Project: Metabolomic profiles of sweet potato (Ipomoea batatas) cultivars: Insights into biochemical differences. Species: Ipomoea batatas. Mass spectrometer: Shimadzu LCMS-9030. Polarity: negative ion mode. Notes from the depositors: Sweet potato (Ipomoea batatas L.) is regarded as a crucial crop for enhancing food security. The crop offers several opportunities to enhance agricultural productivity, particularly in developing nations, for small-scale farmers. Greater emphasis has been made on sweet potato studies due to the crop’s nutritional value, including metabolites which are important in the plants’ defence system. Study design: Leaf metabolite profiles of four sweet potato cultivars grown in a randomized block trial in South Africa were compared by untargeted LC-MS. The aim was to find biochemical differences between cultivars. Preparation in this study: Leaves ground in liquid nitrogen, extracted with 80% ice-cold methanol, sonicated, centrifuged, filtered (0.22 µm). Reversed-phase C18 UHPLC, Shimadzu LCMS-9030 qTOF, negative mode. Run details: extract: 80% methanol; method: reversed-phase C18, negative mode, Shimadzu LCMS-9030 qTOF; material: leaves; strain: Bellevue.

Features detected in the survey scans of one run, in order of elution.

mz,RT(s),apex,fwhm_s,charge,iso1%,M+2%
516.9303,232,1.4e3,6,-,-,-
899.2774,232,1.2e3,5,-,-,-
967.2918,232,1.2e3,4,-,-,-
518.6468,232,1.1e3,6,-,-,-
979.2184,232,3.7e3,4,1,48,22
477.1049,232,2.7e3,4,-,-,-
822.2362,232,2.4e3,7,-,-,-
433.2087,232,2.1e3,10,1,29,-
599.1449,232,1.6e3,4,1,33,-
993.2342,232,1.3e3,5,1,51,-
515.5337,232,2.3e3,10,-,-,-
611.1513,232,2.0e3,4,-,-,-
517.0550,232,1.9e3,11,2,94,-
518.0746,232,1.1e3,8,-,-,-
516.5872,232,3.0e3,12,-,-,-
516.8405,232,2.6e3,10,-,-,-
516.4232,232,1.4e3,10,-,-,-
519.6617,232,8.9e2,2,-,-,-
513.2019,233,1.9e3,6,-,-,-
516.9041,233,1.4e3,12,-,-,-
517.8088,233,1.4e3,10,-,-,-
518.6085,233,9.1e2,5,-,-,-
439.1836,233,8.8e2,5,-,-,-
516.3958,233,2.7e3,10,-,-,-
516.5291,233,2.5e3,11,-,-,-
514.8706,233,1.4e3,2,-,-,-
519.2309,233,1.1e3,9,-,-,-
512.9530,233,9.3e2,2,-,-,-
516.9863,233,1.8e3,9,2,58,-
513.1628,233,1.5e3,8,-,-,-
516.0468,233,3.5e3,9,-,-,-
515.8852,233,3.2e3,10,-,-,-
516.5561,233,2.7e3,12,-,-,-
517.2354,233,2.3e3,13,2,80,-
173.0453,233,1.2e3,5,-,-,-
517.7849,233,1.2e3,5,1,38,-
518.6755,233,8.8e2,12,-,-,-
516.6644,234,3.2e3,11,-,-,-
516.3669,234,2.5e3,10,1,37,-
354.0077,234,1.5e3,2,-,-,-
513.0494,234,1.3e3,2,-,-,-
516.6924,234,2.9e3,11,-,-,-
551.0970,234,1.7e3,7,-,-,-
627.1727,234,1.3e3,8,-,-,-
562.1394,234,1.2e3,2,-,-,-
435.2237,234,8.8e2,13,-,-,-
516.7741,234,3.3e3,12,-,-,-
474.1131,234,2.5e3,10,-,-,-
519.1933,234,1.9e3,5,-,-,-
516.9560,234,1.3e3,11,-,-,-
598.1048,234,9.6e2,9,-,-,-
517.8343,234,9.2e2,3,-,-,-
520.1896,234,8.6e2,3,-,-,-
516.0779,234,2.4e3,11,-,-,-
885.2488,234,2.4e3,5,1,54,-
367.1061,235,2.4e3,6,1,31,-
517.5140,235,1.3e3,3,-,-,-
353.1840,235,1.1e3,4,-,-,-
550.0932,235,1.8e3,6,-,-,-
562.1348,235,1.2e3,3,-,-,-
570.1461,235,8.4e2,2,-,-,-
516.0186,235,2.9e3,2,-,-,-
821.1090,235,1.2e3,4,-,-,-
879.2063,235,1.2e3,2,-,-,-
518.2475,235,1.1e3,12,-,-,-
451.0986,235,9.4e2,2,-,-,-
525.1081,236,3.4e3,6,1,32,-
514.9989,236,2.2e3,1,-,-,-
787.1755,236,1.8e3,9,-,-,-
805.1720,236,1.4e3,4,-,-,-
627.1104,236,1.3e3,16,-,-,-
449.0774,236,8.3e2,5,-,-,-
509.0885,236,2.6e3,5,1,40,-
377.1822,236,1.3e3,3,-,-,-
611.1189,236,1.1e3,9,-,-,-
463.2556,236,3.1e3,4,1,30,-
516.7186,236,2.0e3,4,-,-,-
329.1245,236,1.8e3,5,-,-,-
465.0958,236,1.1e3,8,-,-,-
364.9979,236,1.8e3,5,-,-,-
451.1040,236,1.7e3,5,-,-,-
881.1254,236,1.5e3,5,1,56,-
922.3768,236,1.3e3,1,-,-,-
225.0227,236,1.1e3,4,-,-,-
908.2333,236,8.7e2,4,-,-,-
267.0726,236,8.4e2,3,-,-,-
515.8075,236,2.6e3,1,-,-,-
516.2105,236,1.5e3,3,-,-,-
963.2419,236,1.2e3,4,-,-,-
457.1725,236,1.1e3,3,-,-,-
871.2273,236,8.8e2,6,-,-,-
739.2476,237,2.7e3,3,1,45,-
594.1554,237,2.2e3,5,1,33,-
515.8542,237,1.8e3,4,-,-,-
221.0668,237,9.8e2,5,-,-,-
515.8680,237,9.4e2,2,-,-,-
943.1980,237,8.4e2,2,-,-,-
305.1068,237,1.9e3,5,-,-,-
337.1507,237,1.6e3,5,-,-,-
514.9857,237,9.3e2,2,-,-,-
